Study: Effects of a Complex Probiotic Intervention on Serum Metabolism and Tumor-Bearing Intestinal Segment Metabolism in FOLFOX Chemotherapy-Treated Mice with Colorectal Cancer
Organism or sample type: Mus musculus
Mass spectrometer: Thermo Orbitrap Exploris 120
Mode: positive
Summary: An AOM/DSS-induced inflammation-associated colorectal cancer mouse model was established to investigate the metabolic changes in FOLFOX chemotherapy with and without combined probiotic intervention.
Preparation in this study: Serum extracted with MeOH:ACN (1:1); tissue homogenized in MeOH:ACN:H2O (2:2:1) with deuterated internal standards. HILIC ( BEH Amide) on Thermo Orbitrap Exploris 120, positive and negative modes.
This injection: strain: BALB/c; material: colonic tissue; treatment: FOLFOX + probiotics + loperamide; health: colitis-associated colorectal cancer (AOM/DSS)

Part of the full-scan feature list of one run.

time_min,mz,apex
3.02,140.936,1.4e6
3.02,474.906,9.8e5
3.02,176.867,9.4e5
3.02,717.743,9.4e5
3.02,166.951,8.6e5
3.02,610.851,8.1e5
3.02,816.710,7.8e5
3.02,122.924,7.7e5
3.02,681.867,6.9e5
3.02,320.876,6.7e5
3.02,237.892,6.1e5
3.02,416.895,6.1e5
3.02,572.883,5.4e5
3.02,390.858,4.9e5
3.02,389.952,4.6e5
3.02,514.871,4.5e5
3.02,769.695,4.0e5
3.02,334.919,3.5e5
3.02,614.812,3.4e5
3.02,362.904,3.3e5
3.02,473.784,3.3e5
3.02,433.845,3.3e5
3.02,308.850,3.0e5
3.02,77.928,2.2e5
3.03,584.815,3.1e6
3.03,192.906,2.7e6
3.03,238.913,2.6e6
3.03,962.682,2.6e6
3.03,920.756,2.2e6
3.03,960.691,2.2e6
3.03,318.878,2.0e6
3.03,922.756,1.9e6
3.03,586.812,1.6e6
3.03,728.800,1.6e6
3.03,866.693,1.6e6
3.03,334.874,1.4e6
3.03,388.860,1.3e6
3.03,512.874,1.2e6
3.03,1060.659,1.2e6
3.03,474.803,1.2e6
3.03,376.826,1.1e6
3.03,736.712,9.3e5
3.03,432.851,9.1e5
3.03,835.683,9.0e5
3.03,220.901,8.8e5
3.03,1062.643,8.7e5
3.03,804.672,8.6e5
3.03,737.707,7.9e5
3.03,885.664,7.9e5
3.03,785.701,7.3e5
3.03,294.879,7.2e5
3.03,514.833,7.1e5
3.03,612.809,6.9e5
3.03,934.654,5.9e5
3.03,706.695,5.8e5
3.03,610.719,5.0e5
3.03,572.784,5.0e5
3.03,416.855,4.9e5
3.03,787.687,4.9e5
3.03,904.640,4.6e5
3.03,722.727,4.6e5
3.03,935.644,4.4e5
3.03,687.725,4.4e5
3.03,650.786,4.3e5
3.03,490.833,4.3e5
3.03,710.791,4.3e5
3.03,74.085,4.2e5
3.03,574.881,3.8e5
3.03,552.809,3.5e5
3.03,855.653,3.2e5
3.03,588.811,3.1e5
3.03,236.899,3.0e5
3.03,670.860,2.8e5
3.03,334.865,2.5e5
3.03,1083.600,2.5e5
3.03,79.990,2.4e5
3.03,225.970,2.1e5
3.04,630.782,2.4e6
3.04,668.737,1.9e6
3.04,532.805,1.2e6
3.04,474.784,1.2e6
3.04,136.945,1.1e6
3.04,608.718,9.5e5
3.04,964.659,9.0e5
3.04,570.760,8.7e5
3.04,526.772,8.5e5
3.04,806.651,8.1e5
3.04,728.761,7.7e5
3.04,624.750,7.4e5
3.04,378.842,7.3e5
3.04,194.905,7.2e5
3.04,534.805,7.1e5
3.04,966.649,6.7e5
3.04,136.949,4.9e5
3.04,112.896,4.7e5
3.04,335.868,4.6e5
3.04,212.068,4.0e5
3.04,985.622,3.8e5
3.04,293.858,2.5e5
3.04,432.792,2.4e5
3.04,476.782,2.4e5
3.05,472.785,3.1e6
3.05,428.796,2.6e6
3.05,180.871,2.4e6
3.05,86.909,2.3e6
3.05,274.852,1.9e6
3.05,374.809,1.3e6
3.05,632.761,1.3e6
3.05,182.888,8.1e5
3.05,222.823,7.5e5
3.05,510.741,7.1e5
3.05,280.865,6.4e5
3.05,572.738,5.9e5
3.05,634.765,5.5e5
3.05,534.783,5.3e5
3.05,276.850,5.0e5
3.05,376.807,4.6e5
3.05,224.821,3.8e5
3.05,282.863,3.6e5
3.05,203.982,3.5e5
3.05,184.885,3.5e5
3.05,512.741,3.3e5
3.05,730.741,3.2e5
3.05,334.814,3.2e5
3.05,375.803,2.7e5
3.06,412.764,2.8e6
3.06,474.764,1.2e6
3.06,634.741,6.6e5
3.06,672.697,6.1e5
3.06,476.763,5.0e5
3.06,138.919,3.9e5
3.06,186.052,3.3e5
3.06,246.156,2.8e5
3.06,331.209,2.4e5
3.08,636.718,6.8e5
3.08,305.093,4.0e5
3.08,574.719,3.7e5
3.08,536.764,3.5e5
3.08,774.633,3.0e5
3.08,874.590,2.5e5
3.08,98.926,2.4e5
3.09,232.842,3.0e6
3.09,370.754,2.3e6
3.09,70.065,2.1e6
3.09,414.744,1.6e6
3.09,476.744,1.4e6
3.09,376.788,1.2e6
3.09,372.752,1.0e6
3.09,276.831,9.5e5
3.09,576.699,8.8e5
3.09,234.840,8.6e5
3.09,416.742,6.9e5
3.09,514.700,6.8e5
3.09,578.698,5.2e5
3.09,452.700,5.1e5
3.09,378.786,4.3e5
3.09,318.783,4.1e5
3.09,516.698,3.6e5
3.09,614.654,3.1e5
3.09,778.609,3.0e5
3.09,876.569,3.0e5
3.09,179.982,2.9e5
3.09,338.832,2.7e5
3.09,278.829,2.6e5
3.09,196.952,2.6e5
3.09,438.788,2.5e5
3.09,454.698,2.5e5
3.09,373.133,2.1e5
3.10,286.105,3.0e6
3.10,174.124,1.5e6
3.10,638.699,1.3e6
3.10,129.113,1.3e6
3.10,162.112,1.2e6
3.10,83.060,1.1e6
3.10,676.655,7.5e5
3.10,260.172,6.3e5
3.10,478.742,6.3e5
3.10,776.611,3.9e5
3.10,738.654,3.9e5
3.10,838.612,3.5e5
3.10,120.048,3.2e5
3.10,538.743,3.1e5
3.10,94.926,2.6e5
3.10,121.099,2.5e5
3.11,120.096,5.0e5
3.11,415.738,3.9e5
3.11,477.739,2.5e5
3.12,116.070,2.6e6
3.12,176.128,5.9e5
3.12,178.878,3.1e5
3.12,256.082,3.0e5
3.12,300.811,2.6e5
3.13,114.031,3.6e5
3.13,354.780,2.8e5
3.13,199.001,2.5e5
3.14,167.244,3.0e6
3.14,159.194,1.1e6
3.14,122.082,1.0e6
3.14,274.151,2.9e5
3.14,107.114,2.6e5
